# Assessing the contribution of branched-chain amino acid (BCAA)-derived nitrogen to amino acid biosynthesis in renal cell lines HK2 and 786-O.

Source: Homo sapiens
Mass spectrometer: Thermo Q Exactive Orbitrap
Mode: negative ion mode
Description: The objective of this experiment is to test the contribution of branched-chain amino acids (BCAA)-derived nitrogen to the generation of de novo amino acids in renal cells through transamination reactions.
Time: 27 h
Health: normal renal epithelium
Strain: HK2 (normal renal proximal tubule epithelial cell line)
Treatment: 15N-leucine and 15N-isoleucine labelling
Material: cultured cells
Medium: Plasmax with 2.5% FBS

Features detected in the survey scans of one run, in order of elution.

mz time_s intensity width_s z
219.208 7 5.9e4 9 -
156.943 13 1.1e5 28 -
85.029 14 2.8e5 15 1
103.999 18 4.3e5 14 -
154.942 18 6.1e4 47 -
129.092 19 5.9e5 22 -
145.123 20 1.9e5 13 -
125.900 20 1.9e5 44 -
98.024 23 2.1e5 10 -
222.764 29 8.2e4 76 -
103.999 31 4.2e5 8 -
107.934 31 3.4e5 34 -
76.970 36 1.6e5 8 -
85.029 37 2.7e5 16 -
156.943 40 1.0e5 22 -
158.851 40 5.7e4 75 -
76.970 42 1.7e5 18 -
138.019 44 5.2e5 9 -
157.123 45 9.5e5 9 -
80.917 45 1.3e5 15 -
129.092 47 5.8e5 25 -
157.123 53 9.2e5 5 -
115.040 53 1.7e5 32 -
85.029 54 2.6e5 9 -
105.936 55 7.9e5 85 -
84.009 55 3.7e5 6 -
205.832 55 2.3e5 74 -
103.999 57 4.3e5 6 -
194.868 57 3.5e5 81 -
145.123 57 2.1e5 36 -
232.924 58 5.2e5 76 -
196.866 58 3.1e5 84 -
214.832 58 2.6e5 79 -
198.864 58 8.2e4 76 -
224.762 58 6.2e4 74 -
107.934 59 3.5e5 30 -
156.943 59 9.5e4 26 -
249.781 59 8.8e4 72 -
129.092 60 5.9e5 17 -
138.019 60 5.4e5 31 -
